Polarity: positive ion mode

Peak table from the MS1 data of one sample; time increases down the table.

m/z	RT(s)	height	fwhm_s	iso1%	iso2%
438.367	731	1.1e1	3	-	-
137.968	732	8.1e0	3	-	-
158.002	733	2.2e1	5	-	-
110.019	733	4.1e1	35	-	-
115.964	733	2.7e1	10	-	-
415.309	734	2.1e1	3	-	-
156.991	734	9.8e0	6	-	-
159.967	734	7.1e0	2	-	-
139.986	735	4.9e1	5	-	-
579.289	735	1.7e1	9	-	-
278.176	735	1.0e1	4	-	-
245.880	735	9.1e0	7	-	-
223.987	736	1.6e1	3	-	-
101.506	736	7.4e0	22	-	-
195.995	736	7.1e0	3	-	-
371.281	736	1.8e1	6	-	-
241.889	736	1.7e1	3	-	-
679.416	736	1.0e1	4	-	-
393.297	737	7.1e0	6	-	-
184.987	737	3.9e1	10	-	-
130.010	738	1.0e1	8	-	-
579.299	739	2.5e1	5	-	-
130.968	739	1.9e1	4	-	-
165.986	739	1.8e1	7	-	-
597.271	739	8.9e0	4	-	-
100.960	739	8.1e0	4	-	-
528.379	739	5.1e0	5	-	-
143.964	739	3.5e1	5	-	-
171.996	739	9.1e0	2	-	-
182.966	740	2.8e1	5	-	-
101.006	740	7.1e0	5	-	-
394.347	740	1.2e1	4	-	-
112.966	740	7.1e0	5	-	-
156.965	740	7.1e0	7	-	-
117.964	742	1.4e1	3	-	-
337.275	742	8.1e0	5	-	-
102.512	742	7.1e0	5	-	-
243.890	742	1.6e1	5	-	-
111.981	742	1.1e1	5	-	-
139.987	743	4.6e1	6	-	-
130.003	743	1.2e1	7	-	-
597.280	743	7.1e0	3	-	-
102.094	743	7.1e0	10	-	-
165.990	744	1.7e1	3	-	-
112.516	744	2.6e1	28	-	-
241.879	744	2.2e1	7	-	-
128.950	744	2.1e1	8	-	-
183.966	744	6.1e0	5	-	-
182.970	745	2.3e1	4	-	-
124.954	745	6.1e0	3	-	-
223.989	745	1.4e1	7	-	-
166.993	746	5.1e0	5	-	-
258.893	746	1.2e1	4	-	-
100.012	746	1.2e1	4	-	-
101.509	746	9.1e0	4	-	-
130.012	748	9.1e0	5	-	-
112.951	748	6.1e0	5	-	-
141.962	748	4.7e1	3	-	-
169.980	748	9.1e0	5	-	-
139.990	749	4.6e1	7	-	-
113.015	749	2.7e1	13	-	-
102.508	749	5.1e0	9	-	-
165.987	749	2.0e1	4	-	-
524.358	749	7.1e0	4	-	-
140.946	750	1.0e1	4	-	-
349.306	750	7.1e0	3	-	-
102.125	750	6.1e0	3	-	-
149.019	750	1.1e1	6	-	-
101.074	751	1.3e1	5	-	-
394.363	751	5.1e0	6	-	-
512.416	752	1.9e1	6	-	-
110.516	752	5.1e0	4	-	-
605.420	753	6.1e0	7	-	-
117.958	753	1.2e1	3	-	-
146.990	753	7.7e0	5	-	-
182.185	753	5.1e0	5	-	-
128.953	754	1.9e1	17	-	-
110.020	755	3.3e1	8	-	-
137.967	756	1.6e1	8	-	-
184.989	757	4.0e1	5	-	-
284.910	757	1.0e1	6	-	-
143.962	758	4.4e1	6	-	-
186.971	758	3.2e1	3	-	-
473.338	758	1.4e1	4	-	-
114.016	758	8.1e0	2	-	-
101.008	758	7.1e0	3	-	-
274.861	758	6.1e0	6	-	-
140.955	759	7.6e0	5	-	-
267.900	759	7.1e0	5	-	-
169.980	759	6.2e0	4	-	-
158.964	759	4.3e1	20	-	-
145.954	759	2.0e1	3	-	-
110.017	760	2.9e1	7	-	-
241.880	760	2.4e1	3	-	-
102.090	760	6.8e0	3	-	-
130.970	760	1.2e1	3	-	-
183.965	760	5.1e0	5	-	-
149.024	761	2.9e1	10	-	-
142.985	761	1.2e1	5	-	-
101.511	761	1.0e1	5	-	-
111.518	762	4.2e1	9	-	-
156.988	762	1.2e1	8	-	-
113.015	763	2.4e1	11	-	-
101.068	763	1.5e1	9	-	-
157.998	763	1.4e1	8	-	-
184.982	763	4.3e1	3	-	-
451.370	763	1.1e1	5	-	-
337.279	764	2.5e1	3	-	-
468.377	764	2.1e1	7	-	-
141.962	764	3.9e1	3	-	-
474.324	764	7.1e0	4	-	-
102.127	764	6.1e0	5	-	-
140.949	764	5.6e0	4	-	-
100.010	765	1.6e1	16	-	-
102.508	765	5.1e0	4	-	-
429.315	766	3.3e1	8	-	-
243.885	766	2.1e1	13	-	-
101.011	766	1.0e1	7	-	-
110.019	766	3.1e1	5	-	-
112.958	766	9.1e0	4	-	-
116.978	766	5.1e0	5	-	-
513.424	767	5.4e0	5	-	-
130.011	767	9.1e0	7	-	-
407.345	768	1.3e1	5	-	-
394.350	768	9.1e0	7	-	-
112.967	768	8.1e0	4	-	-
531.263	768	6.1e0	2	-	-
424.363	768	1.8e1	4	-	-
184.988	769	4.5e1	10	-	-
141.958	769	3.7e1	5	-	-
473.341	769	1.7e1	3	-	-
113.014	769	2.7e1	6	-	-
114.971	769	7.1e0	5	-	-
468.389	770	1.7e1	3	-	-
452.387	770	1.6e1	6	-	-
149.021	770	1.6e1	8	-	-
407.337	771	1.7e1	6	-	-
156.983	771	1.0e1	5	-	-
140.996	771	3.2e1	23	-	-
509.287	771	1.2e1	5	-	-
186.974	772	2.9e1	3	-	-
163.991	772	5.5e0	4	-	-
110.019	772	2.7e1	48	-	-
138.975	772	8.6e0	6	-	-
101.071	773	1.5e1	2	-	-
158.960	773	3.4e1	2	-	-
100.953	774	7.1e0	5	-	-
143.960	774	4.1e1	11	-	-
113.965	774	2.9e1	29	-	-
117.957	775	1.2e1	4	-	-
101.506	775	1.0e1	7	-	-
156.992	775	9.3e0	3	-	-
137.964	775	1.1e1	4	-	-
386.306	775	6.5e0	3	-	-
137.971	776	1.4e1	7	-	-
112.967	776	1.3e1	5	-	-
144.977	776	1.3e1	4	-	-
338.276	776	1.0e1	5	-	-
158.965	776	3.5e1	11	-	-
156.988	777	1.3e1	5	-	-
142.991	777	1.5e1	9	-	-
101.078	777	1.4e1	4	-	-
110.519	777	7.1e0	6	-	-
114.016	778	8.9e0	16	-	-
161.982	779	5.2e0	5	-	-
101.972	779	5.1e0	5	-	-
385.299	779	3.0e1	7	-	-
154.970	779	1.5e1	5	-	-
130.010	780	9.1e0	3	-	-
138.981	780	8.1e0	6	-	-
614.497	780	7.1e0	3	-	-
140.997	782	3.0e1	8	-	-
112.518	783	3.2e1	19	-	-
165.986	784	1.2e1	2	-	-
138.973	784	8.6e0	3	-	-
241.882	784	2.8e1	10	-	-
117.961	785	1.3e1	15	-	-
158.003	785	1.0e1	4	-	-
154.968	785	1.4e1	3	-	-
350.329	785	1.0e1	3	-	-
100.957	785	9.1e0	8	-	-
110.971	785	6.1e0	5	-	-
115.967	786	3.2e1	6	-	-
366.373	786	2.0e1	5	-	-
142.985	786	1.3e1	5	-	-
394.352	786	1.0e1	3	-	-
101.970	786	8.1e0	6	-	-
336.299	786	7.1e0	3	-	-
182.202	786	5.1e0	4	-	-
140.993	786	3.4e1	6	-	-
100.013	787	1.8e1	15	-	-
128.955	787	1.3e1	4	-	-
115.963	787	3.0e1	13	-	-
338.283	787	1.7e1	5	-	-
565.206	787	7.3e0	2	-	-
143.962	788	4.6e1	15	-	-
182.964	788	2.6e1	5	-	-
223.987	788	2.1e1	9	-	-
364.329	788	1.8e1	5	-	-
341.256	788	9.1e0	5	-	-
394.346	789	9.6e0	3	-	-
101.078	790	1.3e1	6	-	-
256.912	790	1.2e1	3	-	-
549.432	790	9.1e0	4	-	-
185.978	790	6.1e0	3	-	-
183.963	791	7.1e0	4	-	-
114.016	792	8.1e0	3	-	-
128.950	792	1.4e1	5	-	-
634.432	792	8.1e0	3	-	-
546.381	792	7.1e0	3	-	-
186.976	793	3.1e1	5	-	-
102.508	793	6.1e0	8	-	-
153.957	793	1.0e1	4	-	-
286.902	793	1.0e1	7	-	-
111.978	793	9.1e0	4	-	-
524.297	793	5.1e0	4	-	-
115.964	794	3.2e1	3	-	-
101.011	794	1.2e1	16	-	-
223.991	794	2.8e1	5	-	-
241.881	794	1.9e1	4	-	-
145.952	795	1.8e1	8	-	-
142.992	795	1.6e1	8	-	-
364.333	795	8.1e0	6	-	-
571.456	795	6.3e0	3	-	-
141.983	796	4.1e1	4	-	-
572.473	797	8.1e0	5	-	-
158.964	797	3.1e1	5	-	-
117.958	798	1.1e1	3	-	-
101.071	798	1.6e1	4	-	-
223.986	798	1.5e1	5	-	-
354.934	798	6.1e0	3	-	-
102.128	799	7.1e0	5	-	-
417.245	800	1.9e1	12	-	-
101.006	800	8.1e0	4	-	-
100.960	800	7.1e0	7	-	-
302.975	801	1.0e1	3	-	-
337.274	801	4.5e1	17	-	-
149.026	801	6.2e0	6	-	-
169.981	801	5.1e0	4	-	-
143.960	802	5.3e1	14	-	-
112.517	802	3.1e1	4	-	-
245.886	802	1.2e1	3	-	-
101.506	802	1.1e1	11	-	-
145.960	803	2.1e1	2	-	-
112.973	803	5.4e0	3	-	-
165.985	803	1.7e1	4	-	-
366.380	803	1.3e1	5	-	-
526.431	803	1.2e1	6	-	-
101.009	803	8.1e0	4	-	-
184.985	804	5.3e1	29	-	-
154.984	804	1.2e1	3	-	-
491.162	804	1.0e1	9	-	-
715.150	804	5.1e0	5	-	-
114.015	804	1.0e1	4	-	-
570.460	804	1.0e1	9	-	-
102.089	805	7.1e0	5	-	-
312.262	805	3.7e1	16	-	-
113.965	805	2.3e1	8	-	-
101.071	805	1.7e1	5	-	-
156.994	806	1.4e1	6	-	-
527.417	806	7.1e0	5	-	-
223.988	807	2.2e1	9	-	-
447.249	807	4.2e1	4	-	-
182.969	808	3.1e1	4	-	-
186.981	808	3.4e1	4	-	-
417.236	808	1.5e1	7	-	-
245.872	808	1.4e1	3	-	-
101.011	809	1.0e1	4	-	-
141.984	809	2.9e1	2	-	-
483.263	810	2.7e1	5	-	-
241.887	810	2.4e1	5	-	-
571.457	810	6.1e0	5	-	-
178.992	811	1.2e1	2	-	-
114.010	811	6.1e0	3	-	-
109.521	811	5.1e0	6	-	-
117.961	811	1.6e1	7	-	-
113.520	811	7.1e0	3	-	-
149.952	811	5.8e0	4	-	-
380.340	812	9.1e0	5	-	-
128.956	812	8.4e0	7	-	-
834.608	812	8.1e0	8	-	-
145.953	812	2.4e1	7	-	-
156.988	812	1.2e1	4	-	-
510.437	812	6.1e0	6	-	-
241.884	813	2.6e1	6	-	-
541.193	813	1.8e1	3	-	-
505.258	813	2.7e1	7	-	-
336.312	813	1.5e1	3	-	-
146.977	814	7.1e0	3	-	-
927.258	814	6.7e0	4	-	-
223.987	814	2.0e1	4	-	-
101.066	814	1.8e1	4	-	-
140.956	814	1.2e1	5	-	-
444.340	814	5.1e0	4	-	-
285.912	815	7.1e0	5	-	-
130.966	815	7.1e0	5	-	-
340.353	816	1.4e1	5	-	-
244.885	816	8.4e0	5	-	-
531.398	816	6.1e0	7	-	-
447.257	816	3.5e1	7	-	-
112.518	817	3.0e1	24	-	-
101.508	817	1.4e1	8	-	-
922.680	817	7.1e0	7	-	-
186.975	817	3.3e1	4	-	-
417.225	817	9.6e0	5	-	-
399.312	817	9.1e0	7	-	-
101.013	817	6.3e0	5	-	-
182.966	818	3.2e1	10	-	-
443.329	818	1.9e1	4	-	-
417.247	818	1.6e1	6	-	-
290.604	818	1.2e1	5	-	-
161.971	819	6.1e0	5	-	-
483.273	820	2.1e1	6	-	-
142.991	820	1.8e1	15	-	-
790.601	820	8.1e0	8	-	-
141.955	820	2.7e1	4	-	-
165.986	821	2.0e1	8	-	-
223.986	821	1.9e1	3	-	-
340.361	821	2.7e1	5	-	-
290.618	821	1.5e1	5	-	-
146.985	821	5.1e0	3	-	-
145.954	822	2.6e1	4	-	-
604.574	822	6.1e0	5	-	-
445.314	822	6.1e0	4	-	-
295.890	822	5.1e0	8	-	-
312.267	823	3.7e1	4	-	-
149.015	823	8.1e0	3	-	-
606.587	823	6.1e0	5	-	-
100.012	823	2.1e1	13	-	-
491.267	823	1.6e1	5	-	-
100.964	823	6.1e0	4	-	-
114.014	823	6.0e0	5	-	-
505.255	824	4.7e1	6	-	-
286.908	824	8.1e0	10	-	-
165.990	824	1.9e1	7	-	-
600.490	824	1.1e1	4	-	-
245.876	825	1.8e1	3	-	-
834.598	825	1.4e1	2	-	-
101.007	825	9.1e0	12	-	-
142.995	825	1.4e1	4	-	-
424.361	825	1.4e1	5	-	-
146.980	825	6.5e0	5	-	-
140.996	826	4.1e1	22	-	-
790.580	826	1.3e1	3	-	-
138.980	826	1.0e1	5	-	-
570.447	826	9.1e0	7	-	-
394.344	826	8.1e0	4	-	-
182.188	827	1.0e1	3	-	-
839.549	827	9.1e0	5	-	-
537.178	828	1.8e1	7	-	-
879.652	828	8.1e0	3	-	-
182.965	828	3.0e1	5	-	-
110.015	828	2.2e1	6	-	-
290.609	828	1.6e1	8	-	-
965.519	828	1.5e1	3	-	-
117.958	828	1.2e1	5	-	-
102.506	828	6.1e0	5	-	-
143.963	829	5.1e1	5	-	-
141.954	829	2.1e1	4	-	-
536.186	829	1.6e1	5	-	-
422.377	829	1.4e1	3	-	-
102.089	829	7.1e0	5	-	-
141.979	829	4.6e1	2	-	-
270.096	829	3.9e1	9	-	-
466.263	829	2.3e1	9	-	-
113.966	830	1.5e1	4	-	-
101.011	830	1.0e1	13	-	-
715.171	830	6.1e0	6	-	-
291.107	830	6.1e0	3	-	-
506.251	830	1.8e1	7	-	-
271.101	830	1.6e1	4	-	-
483.272	831	4.2e1	6	-	-
429.312	831	9.1e0	6	-	-
524.367	831	2.0e1	4	-	-
536.178	831	9.5e0	4	-	-
113.016	832	3.7e1	52	-	-
302.977	832	3.1e1	5	-	-
364.333	832	1.4e1	3	-	-
140.953	832	6.1e0	7	-	-
270.092	832	3.1e1	4	-	-
540.193	832	1.4e1	4	-	-
526.438	832	1.2e1	5	-	-
399.299	832	1.2e1	3	-	-
511.209	832	6.9e0	7	-	-
537.188	833	1.5e1	5	40	-
466.419	833	1.2e1	5	-	-
111.977	833	9.0e0	4	-	-
115.966	833	3.3e1	75	-	-
145.955	833	2.8e1	11	-	-
452.396	833	1.4e1	6	-	-
448.261	834	1.9e1	6	-	-
641.107	834	6.1e0	4	-	-
186.983	834	2.9e1	4	-	-
141.959	834	2.8e1	6	-	-
110.018	834	2.4e1	31	-	-
241.886	834	2.2e1	5	-	-
141.985	835	3.6e1	3	-	-
245.880	835	1.8e1	4	-	-
149.025	835	9.1e0	7	-	-
100.955	835	9.1e0	8	-	-
